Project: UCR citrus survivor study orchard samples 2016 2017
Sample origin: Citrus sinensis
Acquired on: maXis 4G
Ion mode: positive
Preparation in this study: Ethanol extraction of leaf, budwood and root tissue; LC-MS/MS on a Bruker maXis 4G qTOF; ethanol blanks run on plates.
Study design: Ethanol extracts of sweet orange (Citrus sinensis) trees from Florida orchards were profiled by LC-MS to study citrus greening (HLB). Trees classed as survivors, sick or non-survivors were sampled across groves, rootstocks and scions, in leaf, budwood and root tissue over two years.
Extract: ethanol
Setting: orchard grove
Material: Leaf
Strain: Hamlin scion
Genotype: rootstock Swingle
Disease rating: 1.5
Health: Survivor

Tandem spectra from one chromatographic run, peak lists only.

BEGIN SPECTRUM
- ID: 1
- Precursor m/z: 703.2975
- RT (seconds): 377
484.177=5%,
495.176=4%,
497.184=14%,
498.193=8%,
499.186=5%,
529.159=4%,
530.169=4%,
557.198=8%,
573.264=4%,
574.257=4%,
575.858=4%,
596.560=5%,
625.289=4%,
657.266=11%,
658.259=10%,
659.253=7%,
685.292=8%,
686.287=4%,
688.286=4%,
699.350=7%,
700.354=9%,
703.299=100%
END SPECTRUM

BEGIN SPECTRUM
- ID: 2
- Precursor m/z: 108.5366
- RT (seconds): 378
87.006=29%,
97.515=12%,
98.467=6%,
98.513=100%,
99.005=9%
END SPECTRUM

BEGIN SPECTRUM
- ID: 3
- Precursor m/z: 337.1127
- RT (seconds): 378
103.074=8%,
119.085=10%,
163.151=11%,
171.119=8%,
220.931=7%,
227.072=9%,
230.932=9%,
248.938=7%,
258.879=7%,
265.082=8%,
278.900=8%,
280.067=7%,
291.152=8%,
293.075=8%,
294.833=9%,
297.902=8%,
305.929=12%,
308.910=9%,
316.058=7%,
327.407=9%,
331.142=9%,
337.108=100%
END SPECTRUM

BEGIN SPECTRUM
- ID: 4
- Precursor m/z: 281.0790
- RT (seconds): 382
81.072=15%,
149.004=14%,
155.061=11%,
161.026=13%,
201.055=17%,
202.946=8%,
208.912=11%,
214.037=9%,
219.175=15%,
234.947=9%,
239.944=10%,
241.256=12%,
247.928=16%,
259.096=18%,
265.148=16%,
265.936=14%,
266.840=9%,
267.939=13%,
276.955=16%,
277.930=11%,
279.065=10%,
281.081=100%
END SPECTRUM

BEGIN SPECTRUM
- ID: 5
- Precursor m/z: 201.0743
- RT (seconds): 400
87.047=28%,
97.992=25%,
121.101=31%,
143.994=28%,
156.967=33%,
158.966=54%,
159.966=23%,
160.976=35%,
161.138=24%,
176.970=70%,
177.042=34%,
177.977=47%,
178.058=70%,
178.980=35%,
182.162=41%,
190.042=29%,
190.070=43%,
191.140=100%,
194.984=55%,
197.043=39%,
198.880=24%,
201.074=51%
END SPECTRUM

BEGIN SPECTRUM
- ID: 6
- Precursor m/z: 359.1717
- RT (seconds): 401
127.040=5%,
145.022=8%,
147.118=5%,
149.012=7%,
192.030=6%,
193.076=6%,
213.077=6%,
218.069=7%,
228.057=16%,
229.093=6%,
231.100=6%,
255.903=7%,
271.920=7%,
278.120=5%,
282.074=8%,
289.910=6%,
293.048=7%,
305.372=7%,
330.348=6%,
338.897=7%,
355.217=5%,
359.174=100%
END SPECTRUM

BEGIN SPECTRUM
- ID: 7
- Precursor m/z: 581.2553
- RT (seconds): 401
125.099=2%,
228.130=2%,
245.130=3%,
247.946=3%,
254.999=2%,
257.158=3%,
271.055=2%,
300.111=2%,
331.072=3%,
333.046=2%,
337.103=11%,
349.142=2%,
375.186=2%,
389.890=2%,
395.167=5%,
437.837=3%,
440.828=3%,
441.128=2%,
541.694=3%,
578.608=2%,
579.259=4%,
581.260=100%
END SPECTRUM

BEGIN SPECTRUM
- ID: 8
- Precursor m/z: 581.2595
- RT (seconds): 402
169.088=5%,
178.895=5%,
229.085=6%,
269.930=5%,
302.082=6%,
317.267=7%,
323.933=5%,
324.151=5%,
337.054=5%,
337.077=5%,
337.104=8%,
349.128=5%,
350.858=8%,
395.169=13%,
406.809=10%,
413.157=5%,
502.716=6%,
506.061=5%,
530.826=7%,
544.928=9%,
579.254=6%,
581.258=100%
END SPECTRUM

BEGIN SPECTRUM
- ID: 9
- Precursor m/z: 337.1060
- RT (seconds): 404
90.975=6%,
133.101=6%,
167.109=6%,
181.012=5%,
189.096=7%,
217.911=6%,
220.799=10%,
229.086=5%,
229.993=6%,
242.887=7%,
243.866=5%,
247.089=7%,
252.123=6%,
254.873=5%,
272.883=5%,
273.108=5%,
274.910=7%,
294.912=12%,
303.057=5%,
306.367=5%,
335.125=100%,
337.107=57%
END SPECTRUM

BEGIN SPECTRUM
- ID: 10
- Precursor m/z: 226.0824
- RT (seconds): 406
119.086=24%,
142.082=23%,
143.928=30%,
173.095=24%,
175.036=60%,
175.971=24%,
179.003=24%,
179.947=28%,
181.022=27%,
181.121=87%,
187.044=54%,
188.082=23%,
188.959=45%,
194.945=27%,
203.027=47%,
203.069=62%,
204.964=23%,
212.067=100%,
213.063=44%,
214.062=34%,
215.071=40%,
221.151=22%
END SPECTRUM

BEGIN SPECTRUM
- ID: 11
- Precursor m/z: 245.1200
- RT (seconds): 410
121.095=8%,
131.029=8%,
145.063=6%,
159.046=5%,
164.054=12%,
174.135=6%,
182.974=8%,
187.042=6%,
188.044=10%,
189.055=25%,
191.029=6%,
203.039=4%,
221.157=8%,
223.117=6%,
224.081=14%,
232.029=12%,
242.912=3%,
245.119=100%
END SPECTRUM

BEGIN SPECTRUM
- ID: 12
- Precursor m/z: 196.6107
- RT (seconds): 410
88.024=14%,
129.070=8%,
137.036=10%,
156.095=8%,
156.965=8%,
161.003=11%,
161.032=30%,
161.167=12%,
169.869=7%,
170.042=100%,
172.077=10%,
172.988=7%,
173.043=7%,
174.974=64%,
179.045=73%,
182.047=13%,
184.058=29%,
185.038=9%,
191.057=11%,
192.988=8%,
193.057=84%,
194.058=10%
END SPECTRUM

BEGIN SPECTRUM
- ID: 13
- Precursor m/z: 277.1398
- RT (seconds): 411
76.974=2%,
81.070=3%,
131.000=4%,
135.036=3%,
149.014=4%,
156.038=21%,
158.997=2%,
167.024=5%,
191.025=3%,
198.959=2%,
209.040=3%,
211.977=3%,
229.994=4%,
234.951=4%,
240.943=4%,
243.071=2%,
245.944=2%,
253.013=2%,
257.077=3%,
257.977=4%,
275.074=5%,
277.139=100%
END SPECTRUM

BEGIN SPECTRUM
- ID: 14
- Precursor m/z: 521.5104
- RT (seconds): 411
87.100=5%,
128.039=4%,
184.047=7%,
184.073=100%,
185.080=7%,
198.057=4%,
225.001=4%,
277.144=5%,
385.182=5%,
386.110=6%,
388.830=4%,
406.178=9%,
428.845=5%,
446.828=5%,
480.045=6%,
498.497=9%,
499.011=11%,
507.495=21%,
507.728=5%,
507.994=6%,
510.006=6%,
512.759=5%
END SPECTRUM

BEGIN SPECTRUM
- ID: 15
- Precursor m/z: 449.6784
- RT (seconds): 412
76.040=14%,
84.043=15%,
130.050=62%,
131.047=7%,
221.190=7%,
235.087=7%,
277.141=7%,
282.111=7%,
289.115=9%,
290.042=7%,
292.831=7%,
313.983=8%,
388.652=7%,
400.854=8%,
410.082=8%,
412.674=11%,
418.157=8%,
433.674=10%,
434.666=12%,
441.657=14%,
446.811=8%,
449.682=100%
END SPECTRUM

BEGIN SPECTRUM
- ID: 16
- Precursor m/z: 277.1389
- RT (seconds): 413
89.918=1%,
118.033=1%,
131.003=6%,
138.024=1%,
143.005=2%,
149.010=4%,
156.037=21%,
157.037=1%,
167.024=6%,
177.003=2%,
191.022=2%,
206.983=1%,
212.925=2%,
216.970=2%,
217.038=2%,
229.995=2%,
234.953=1%,
237.035=2%,
252.964=3%,
266.071=2%,
275.281=1%,
277.139=100%
END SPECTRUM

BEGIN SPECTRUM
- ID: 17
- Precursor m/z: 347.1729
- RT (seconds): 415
87.056=5%,
105.023=5%,
137.136=5%,
156.035=27%,
167.026=5%,
177.009=9%,
182.037=7%,
237.064=12%,
243.145=5%,
266.137=8%,
275.150=10%,
293.055=8%,
294.172=6%,
300.916=6%,
311.065=7%,
312.086=6%,
318.884=7%,
320.906=13%,
323.935=5%,
331.222=7%,
336.890=7%,
347.175=100%
END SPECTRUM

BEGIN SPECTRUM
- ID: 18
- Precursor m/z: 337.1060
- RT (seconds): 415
101.019=5%,
163.154=5%,
204.046=5%,
210.911=6%,
212.898=4%,
222.951=9%,
229.085=7%,
230.935=6%,
248.941=5%,
259.098=8%,
267.118=7%,
289.980=12%,
290.901=5%,
294.920=8%,
296.028=8%,
297.919=5%,
300.972=5%,
310.907=7%,
321.095=10%,
335.134=8%,
335.261=5%,
337.105=100%
END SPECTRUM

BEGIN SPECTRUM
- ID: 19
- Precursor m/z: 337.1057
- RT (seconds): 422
112.043=10%,
154.150=13%,
173.115=19%,
175.039=17%,
196.146=20%,
211.075=10%,
229.102=15%,
243.063=13%,
254.099=16%,
260.895=18%,
280.900=10%,
287.096=24%,
295.909=12%,
297.892=12%,
302.951=18%,
303.035=20%,
303.980=12%,
304.025=10%,
315.112=13%,
317.129=14%,
319.286=13%,
335.128=100%
END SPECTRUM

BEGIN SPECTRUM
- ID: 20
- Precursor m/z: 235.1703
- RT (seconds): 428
154.078=3%,
163.076=6%,
166.079=6%,
176.115=6%,
179.105=16%,
193.973=5%,
199.068=5%,
206.974=6%,
212.967=4%,
228.965=5%,
229.996=5%,
230.065=5%,
233.080=6%,
235.172=100%
END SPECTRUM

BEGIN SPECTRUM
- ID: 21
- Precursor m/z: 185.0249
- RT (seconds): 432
101.952=23%,
102.971=28%,
113.963=29%,
119.974=27%,
132.974=22%,
134.012=28%,
138.029=34%,
142.987=35%,
143.996=25%,
161.035=89%,
161.986=32%,
165.071=32%,
170.043=100%,
174.973=49%,
178.975=29%,
179.037=27%,
179.973=27%,
180.012=32%,
182.050=14%
END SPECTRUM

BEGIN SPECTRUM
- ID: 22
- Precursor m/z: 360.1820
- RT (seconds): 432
101.072=17%,
136.122=13%,
156.041=14%,
162.031=11%,
163.075=12%,
229.083=24%,
231.975=15%,
237.028=14%,
247.257=15%,
263.925=14%,
280.916=11%,
289.125=20%,
295.036=11%,
300.906=13%,
304.064=12%,
306.098=11%,
308.909=11%,
318.093=11%,
329.115=13%,
335.065=14%,
338.879=22%,
360.184=100%
END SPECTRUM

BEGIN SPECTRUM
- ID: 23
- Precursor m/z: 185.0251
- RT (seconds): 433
119.959=24%,
121.160=15%,
129.070=49%,
133.044=33%,
142.918=26%,
142.969=28%,
143.963=22%,
144.990=21%,
147.981=34%,
152.029=34%,
157.094=17%,
159.975=18%,
161.039=100%,
161.972=18%,
163.965=20%,
169.903=22%,
170.039=62%,
171.057=26%,
171.992=22%,
179.049=45%,
179.978=20%,
182.038=12%
END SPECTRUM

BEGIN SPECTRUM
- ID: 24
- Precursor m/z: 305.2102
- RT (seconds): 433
121.102=13%,
129.060=10%,
171.080=9%,
180.974=13%,
183.080=8%,
195.939=10%,
206.882=10%,
227.062=9%,
229.081=8%,
241.885=16%,
243.065=12%,
243.987=8%,
251.938=10%,
257.914=14%,
259.094=14%,
272.077=12%,
272.937=11%,
281.075=11%,
290.081=41%,
298.268=9%,
303.193=8%,
305.208=100%
END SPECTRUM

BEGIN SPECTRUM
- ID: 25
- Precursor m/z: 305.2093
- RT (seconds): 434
152.951=14%,
169.078=13%,
210.992=11%,
245.083=26%,
259.106=24%,
262.002=11%,
262.078=13%,
262.100=10%,
264.888=9%,
270.941=7%,
272.152=13%,
278.921=20%,
281.010=5%,
281.079=74%,
281.231=14%,
290.040=24%,
290.080=51%,
292.805=9%,
303.045=18%,
303.199=23%,
305.210=100%
END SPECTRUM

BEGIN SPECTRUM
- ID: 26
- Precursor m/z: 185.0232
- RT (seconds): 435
84.961=27%,
87.956=25%,
116.982=32%,
117.974=23%,
128.067=56%,
129.072=32%,
143.984=42%,
152.039=33%,
158.968=40%,
160.959=31%,
160.998=41%,
161.039=43%,
161.163=32%,
164.031=32%,
168.057=30%,
169.064=35%,
170.045=100%,
174.975=63%,
178.996=32%,
179.035=32%,
181.006=51%,
182.051=95%
END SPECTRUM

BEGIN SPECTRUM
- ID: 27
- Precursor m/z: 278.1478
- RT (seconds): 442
98.974=9%,
109.104=9%,
115.042=9%,
121.058=8%,
131.000=9%,
143.997=9%,
149.013=26%,
156.036=28%,
162.977=9%,
200.062=7%,
201.047=14%,
209.027=8%,
213.898=13%,
216.968=12%,
237.038=11%,
239.142=7%,
239.943=9%,
249.947=10%,
254.956=21%,
257.175=11%,
258.969=14%,
278.145=100%
END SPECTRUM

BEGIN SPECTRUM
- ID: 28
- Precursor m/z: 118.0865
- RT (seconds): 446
116.972=6%,
117.076=4%,
118.051=10%,
118.087=100%
END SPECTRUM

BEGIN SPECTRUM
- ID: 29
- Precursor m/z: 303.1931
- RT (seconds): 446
81.072=7%,
95.911=6%,
125.097=7%,
132.092=8%,
164.061=11%,
189.049=8%,
229.048=7%,
229.079=9%,
249.217=7%,
258.906=8%,
259.065=11%,
260.133=12%,
260.913=9%,
265.094=6%,
269.923=20%,
281.068=13%,
285.235=7%,
290.065=9%,
291.133=9%,
301.164=10%,
301.286=6%,
303.195=100%
END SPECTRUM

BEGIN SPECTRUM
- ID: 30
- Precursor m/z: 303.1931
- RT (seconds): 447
138.979=7%,
187.113=8%,
200.948=5%,
209.955=7%,
213.015=5%,
217.044=6%,
235.100=5%,
242.290=8%,
246.309=6%,
247.997=6%,
259.954=7%,
268.085=11%,
275.136=5%,
278.922=6%,
281.841=10%,
282.097=9%,
285.049=5%,
289.109=7%,
290.099=17%,
295.952=9%,
301.181=5%,
303.193=100%
END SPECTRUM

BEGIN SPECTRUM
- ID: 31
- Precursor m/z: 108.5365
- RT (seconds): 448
86.007=40%,
86.029=50%,
87.005=100%,
95.009=40%,
96.009=49%,
105.009=19%
END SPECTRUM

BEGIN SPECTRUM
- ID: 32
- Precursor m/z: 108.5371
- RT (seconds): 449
86.999=100%,
96.006=84%,
98.019=70%,
104.973=30%,
105.013=24%
END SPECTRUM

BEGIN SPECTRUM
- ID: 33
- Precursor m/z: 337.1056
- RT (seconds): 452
79.058=8%,
111.085=12%,
161.055=9%,
187.078=12%,
239.935=15%,
245.123=10%,
249.011=8%,
267.912=10%,
272.890=7%,
289.110=9%,
300.885=11%,
306.921=9%,
308.906=19%,
308.947=7%,
318.892=6%,
318.980=7%,
321.008=6%,
326.114=4%,
329.888=11%,
335.219=5%,
337.106=100%
END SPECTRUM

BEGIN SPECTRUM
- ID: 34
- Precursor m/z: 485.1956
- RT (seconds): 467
131.050=11%,
154.944=16%,
172.956=7%,
188.051=5%,
189.056=100%,
190.063=6%,
190.963=6%,
200.950=5%,
203.070=21%,
218.962=10%,
229.090=11%,
255.105=5%,
259.104=6%,
269.115=8%,
283.137=26%,
363.094=24%,
377.101=8%,
389.095=6%,
415.216=8%,
443.220=16%,
482.269=6%,
485.201=61%
END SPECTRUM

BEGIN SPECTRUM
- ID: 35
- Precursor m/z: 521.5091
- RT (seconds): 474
176.991=13%,
256.958=12%,
271.171=12%,
331.322=18%,
341.865=10%,
344.979=11%,
363.201=11%,
383.178=13%,
387.849=12%,
400.116=12%,
415.004=12%,
451.995=22%,
460.876=17%,
466.795=11%,
479.965=12%,
480.425=11%,
498.490=21%,
498.998=13%,
507.502=100%,
508.002=26%,
518.622=17%,
519.014=11%
END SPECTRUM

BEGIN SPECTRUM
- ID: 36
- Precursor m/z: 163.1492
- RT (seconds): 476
84.958=13%,
119.059=13%,
121.098=13%,
151.064=10%,
163.150=100%
END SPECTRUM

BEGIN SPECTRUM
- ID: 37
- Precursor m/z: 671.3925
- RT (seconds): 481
81.032=4%,
125.058=7%,
243.174=15%,
244.176=4%,
327.156=6%,
345.241=45%,
346.244=18%,
349.141=100%,
350.144=18%
END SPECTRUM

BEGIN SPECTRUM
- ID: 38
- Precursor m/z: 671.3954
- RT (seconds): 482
81.032=10%,
125.058=12%,
163.148=4%,
243.173=18%,
244.175=8%,
345.241=65%,
346.244=34%,
347.245=5%,
349.142=100%,
350.146=19%,
351.146=4%
END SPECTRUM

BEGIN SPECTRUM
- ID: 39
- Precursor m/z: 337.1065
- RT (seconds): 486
185.129=11%,
194.900=7%,
213.168=8%,
239.908=9%,
240.902=12%,
282.078=7%,
290.896=6%,
294.076=7%,
294.884=8%,
294.941=9%,
296.978=11%,
302.156=6%,
307.098=14%,
308.898=12%,
314.933=9%,
315.064=12%,
315.876=10%,
323.713=9%,
324.120=8%,
328.159=9%,
335.048=9%,
337.107=100%
END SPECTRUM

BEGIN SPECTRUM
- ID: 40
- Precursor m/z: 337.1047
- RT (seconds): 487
158.967=10%,
178.030=11%,
183.146=13%,
197.108=10%,
203.181=8%,
207.017=8%,
212.920=8%,
242.922=8%,
243.075=9%,
249.055=11%,
254.874=7%,
255.135=12%,
273.095=7%,
277.893=9%,
291.916=8%,
303.056=16%,
311.981=13%,
312.141=10%,
315.171=9%,
327.107=10%,
330.920=7%,
337.107=100%
END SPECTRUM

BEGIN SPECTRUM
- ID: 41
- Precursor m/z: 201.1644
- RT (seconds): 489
135.963=8%,
140.960=8%,
146.959=8%,
147.120=13%,
156.974=9%,
157.986=8%,
158.965=14%,
171.044=7%,
171.991=10%,
173.135=8%,
176.953=12%,
176.983=8%,
177.113=10%,
181.986=9%,
189.057=6%,
194.047=9%,
194.980=5%,
195.054=21%,
201.167=100%
END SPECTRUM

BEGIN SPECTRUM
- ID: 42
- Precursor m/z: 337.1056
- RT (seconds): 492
98.987=12%,
121.102=8%,
176.044=8%,
195.016=12%,
218.061=8%,
230.095=12%,
243.158=9%,
270.913=16%,
273.819=12%,
274.841=14%,
277.218=8%,
283.048=8%,
283.240=8%,
292.920=9%,
306.104=8%,
308.911=11%,
313.862=9%,
315.961=8%,
316.038=8%,
333.947=8%,
335.176=11%,
337.102=100%
END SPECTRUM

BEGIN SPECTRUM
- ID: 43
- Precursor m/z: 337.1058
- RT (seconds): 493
111.124=13%,
117.063=9%,
136.016=10%,
179.142=9%,
195.056=8%,
213.054=8%,
215.108=8%,
223.135=12%,
235.990=6%,
258.894=9%,
289.911=8%,
290.895=14%,
294.689=10%,
297.062=11%,
304.890=8%,
315.193=11%,
316.913=9%,
318.700=11%,
329.892=9%,
330.903=7%,
335.219=11%,
337.103=100%
END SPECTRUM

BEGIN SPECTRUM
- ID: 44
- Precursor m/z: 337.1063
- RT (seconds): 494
217.125=14%,
223.060=8%,
234.148=13%,
259.096=8%,
260.103=10%,
265.130=11%,
267.915=8%,
287.865=10%,
291.167=9%,
291.195=15%,
292.824=9%,
293.123=8%,
294.921=10%,
295.191=8%,
295.889=9%,
298.957=9%,
300.895=11%,
306.108=19%,
309.235=9%,
335.097=11%,
335.221=8%,
337.105=100%
END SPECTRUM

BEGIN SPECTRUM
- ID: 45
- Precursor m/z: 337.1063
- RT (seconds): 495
105.069=11%,
125.099=11%,
175.044=9%,
195.056=8%,
249.891=11%,
254.878=14%,
258.915=14%,
268.882=10%,
270.923=12%,
288.086=15%,
291.191=16%,
292.199=11%,
296.081=8%,
303.035=9%,
311.996=12%,
314.067=9%,
315.976=10%,
317.884=14%,
319.243=8%,
331.211=10%,
335.271=12%,
337.105=100%
END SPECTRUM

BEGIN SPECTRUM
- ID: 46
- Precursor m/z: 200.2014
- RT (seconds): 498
84.082=6%,
84.960=7%,
112.107=7%,
117.960=6%,
135.943=10%,
143.090=6%,
147.073=14%,
157.981=5%,
158.921=5%,
159.945=7%,
163.116=5%,
174.974=9%,
175.975=20%,
176.205=6%,
176.932=7%,
176.974=17%,
182.183=5%,
194.053=19%,
194.989=6%,
197.059=11%,
198.056=6%,
200.204=100%
END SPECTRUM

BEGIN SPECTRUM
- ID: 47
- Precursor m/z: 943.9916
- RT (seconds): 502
163.152=14%,
166.917=12%,
230.855=12%,
232.894=15%,
334.122=13%,
377.102=12%,
399.173=11%,
429.881=12%,
555.416=16%,
589.757=14%,
643.605=13%,
648.140=16%,
722.772=15%,
741.687=12%,
746.742=11%,
773.043=13%,
862.536=11%,
877.513=12%,
883.353=18%,
899.371=13%,
903.639=14%,
943.995=100%
END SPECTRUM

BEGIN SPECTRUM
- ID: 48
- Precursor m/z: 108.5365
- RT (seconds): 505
77.998=26%,
87.005=100%,
96.010=52%,
98.014=92%,
99.948=21%,
105.015=32%,
106.015=25%
END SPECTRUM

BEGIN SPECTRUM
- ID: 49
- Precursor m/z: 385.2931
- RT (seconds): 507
228.111=7%,
229.083=8%,
242.921=9%,
278.940=12%,
281.081=8%,
313.067=7%,
313.843=7%,
314.880=6%,
317.869=6%,
317.981=6%,
337.096=8%,
340.107=6%,
346.133=8%,
346.249=8%,
358.414=6%,
366.112=12%,
369.039=6%,
370.885=6%,
379.025=10%,
379.073=13%,
380.075=6%,
385.294=100%
END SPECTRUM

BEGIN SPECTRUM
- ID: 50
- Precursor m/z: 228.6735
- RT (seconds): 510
131.046=42%,
145.067=25%,
147.044=34%,
154.114=53%,
156.080=23%,
159.046=99%,
163.945=31%,
163.967=25%,
173.097=42%,
175.039=100%,
179.096=29%,
185.057=45%,
187.042=40%,
187.076=31%,
193.131=52%,
197.060=36%,
201.060=36%,
204.962=31%,
207.136=39%,
211.077=38%,
213.055=59%,
214.066=44%
END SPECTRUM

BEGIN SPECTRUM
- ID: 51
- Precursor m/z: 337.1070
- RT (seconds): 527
149.989=9%,
164.874=7%,
168.175=8%,
203.176=10%,
227.030=10%,
229.083=11%,
248.883=6%,
254.877=5%,
288.902=7%,
290.896=10%,
306.895=12%,
308.755=6%,
308.907=6%,
308.946=11%,
312.939=10%,
313.212=8%,
317.936=8%,
326.916=6%,
329.916=9%,
335.223=11%,
337.108=100%
END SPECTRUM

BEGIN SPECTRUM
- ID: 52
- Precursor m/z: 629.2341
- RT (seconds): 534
146.094=5%,
167.007=6%,
286.073=5%,
290.101=6%,
355.879=6%,
403.189=7%,
418.215=5%,
436.366=7%,
485.158=5%,
506.221=5%,
513.156=5%,
513.223=5%,
519.240=7%,
540.061=5%,
553.219=100%,
554.224=25%,
585.184=9%,
596.636=5%,
604.186=5%,
607.254=19%,
608.262=18%,
629.243=30%
END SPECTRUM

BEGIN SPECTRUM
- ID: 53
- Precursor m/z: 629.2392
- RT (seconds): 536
97.100=8%,
330.964=8%,
349.181=9%,
403.192=9%,
410.803=8%,
510.180=10%,
523.808=8%,
538.242=9%,
553.222=100%,
554.003=8%,
554.224=21%,
555.226=8%,
560.917=16%,
572.865=8%,
581.201=8%,
585.139=8%,
607.258=26%,
608.174=8%,
608.267=9%,
613.173=11%,
627.281=8%,
629.239=73%
END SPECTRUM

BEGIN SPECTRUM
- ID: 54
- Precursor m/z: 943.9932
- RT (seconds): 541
107.086=10%,
178.909=9%,
221.192=9%,
259.098=10%,
356.058=10%,
410.851=9%,
452.797=9%,
531.287=10%,
647.730=10%,
660.383=14%,
663.042=9%,
675.732=9%,
680.752=11%,
770.763=9%,
832.198=9%,
853.252=9%,
866.564=12%,
867.857=9%,
871.716=10%,
875.972=9%,
928.113=11%,
943.990=100%
END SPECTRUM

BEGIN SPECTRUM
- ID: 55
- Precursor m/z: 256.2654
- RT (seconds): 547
88.072=4%,
116.108=4%,
135.106=3%,
173.061=5%,
175.144=3%,
185.923=3%,
195.148=3%,
203.071=3%,
205.040=4%,
211.140=5%,
213.050=6%,
213.109=4%,
214.916=4%,
223.108=4%,
226.091=6%,
227.073=10%,
229.051=19%,
229.933=3%,
248.933=4%,
252.953=11%,
253.955=4%,
256.266=100%
END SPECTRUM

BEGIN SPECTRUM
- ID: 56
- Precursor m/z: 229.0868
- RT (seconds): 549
147.045=1%,
155.081=2%,
157.103=1%,
159.046=4%,
163.971=2%,
173.067=2%,
173.087=2%,
174.064=1%,
175.041=13%,
175.107=1%,
185.058=3%,
186.066=2%,
187.040=8%,
199.058=2%,
200.052=1%,
201.055=1%,
201.087=2%,
208.069=1%,
213.058=7%,
214.064=5%,
216.125=2%,
229.088=100%
END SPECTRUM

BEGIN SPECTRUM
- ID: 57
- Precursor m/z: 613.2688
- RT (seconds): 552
270.928=8%,
382.189=11%,
388.842=8%,
399.861=11%,
412.232=11%,
419.835=9%,
420.328=7%,
430.374=8%,
451.183=8%,
463.198=7%,
483.161=9%,
487.310=11%,
497.220=14%,
506.823=8%,
547.852=8%,
564.092=9%,
569.280=19%,
570.269=10%,
571.250=40%,
572.263=14%,
585.268=8%,
613.267=100%
END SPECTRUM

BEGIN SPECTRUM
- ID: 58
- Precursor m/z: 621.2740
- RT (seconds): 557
193.040=8%,
259.106=7%,
260.008=8%,
281.941=7%,
297.219=6%,
354.877=7%,
415.244=6%,
421.277=7%,
428.842=8%,
432.829=6%,
446.217=10%,
475.251=8%,
488.837=6%,
505.226=11%,
510.232=7%,
519.227=8%,
521.255=10%,
536.980=8%,
547.222=10%,
547.253=10%,
558.027=8%,
621.272=100%
END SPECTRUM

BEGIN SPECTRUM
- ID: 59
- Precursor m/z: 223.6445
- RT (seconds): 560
85.104=16%,
100.118=16%,
100.989=18%,
109.100=13%,
111.984=12%,
112.027=15%,
123.115=14%,
131.002=64%,
141.957=14%,
148.121=11%,
149.016=30%,
161.054=10%,
167.027=21%,
171.975=18%,
181.930=10%,
183.999=14%,
184.985=11%,
203.065=32%,
203.134=87%,
203.257=13%,
212.138=100%,
220.908=12%
END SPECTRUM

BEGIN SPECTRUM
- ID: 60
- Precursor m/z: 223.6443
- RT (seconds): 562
85.101=7%,
97.107=18%,
105.034=7%,
109.105=9%,
112.029=8%,
130.998=7%,
149.013=14%,
167.025=8%,
175.107=9%,
176.981=14%,
181.181=7%,
182.958=11%,
182.986=9%,
184.987=7%,
194.122=12%,
197.036=8%,
200.000=17%,
202.971=8%,
203.130=37%,
206.006=8%,
212.137=100%,
222.130=9%
END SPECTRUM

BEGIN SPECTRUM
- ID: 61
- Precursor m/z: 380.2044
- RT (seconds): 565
81.072=15%,
103.002=13%,
139.117=11%,
153.004=13%,
181.043=10%,
191.077=11%,
199.160=11%,
235.978=13%,
243.892=17%,
245.871=11%,
263.099=10%,
271.135=11%,
299.118=35%,
313.147=26%,
314.146=10%,
317.172=14%,
335.187=13%,
345.207=11%,
346.058=10%,
346.376=12%,
374.197=14%,
380.207=100%
END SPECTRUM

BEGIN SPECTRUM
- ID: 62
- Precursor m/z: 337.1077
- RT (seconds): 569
164.911=12%,
175.069=9%,
239.061=11%,
239.104=6%,
242.907=9%,
243.053=7%,
250.875=8%,
252.916=7%,
284.065=7%,
290.905=13%,
291.231=7%,
293.926=10%,
308.161=6%,
310.384=9%,
314.021=11%,
319.366=11%,
320.872=11%,
332.815=7%,
333.892=7%,
335.107=8%,
335.177=8%,
337.109=100%
END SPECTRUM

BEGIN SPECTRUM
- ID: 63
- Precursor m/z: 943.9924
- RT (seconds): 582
171.009=10%,
278.016=10%,
408.898=7%,
415.214=8%,
430.217=8%,
450.825=8%,
556.619=10%,
629.210=12%,
639.733=12%,
646.741=7%,
653.046=8%,
668.648=15%,
701.661=8%,
752.703=7%,
763.531=12%,
767.018=10%,
845.613=8%,
860.683=13%,
882.672=11%,
888.623=8%,
911.687=17%,
943.998=100%
END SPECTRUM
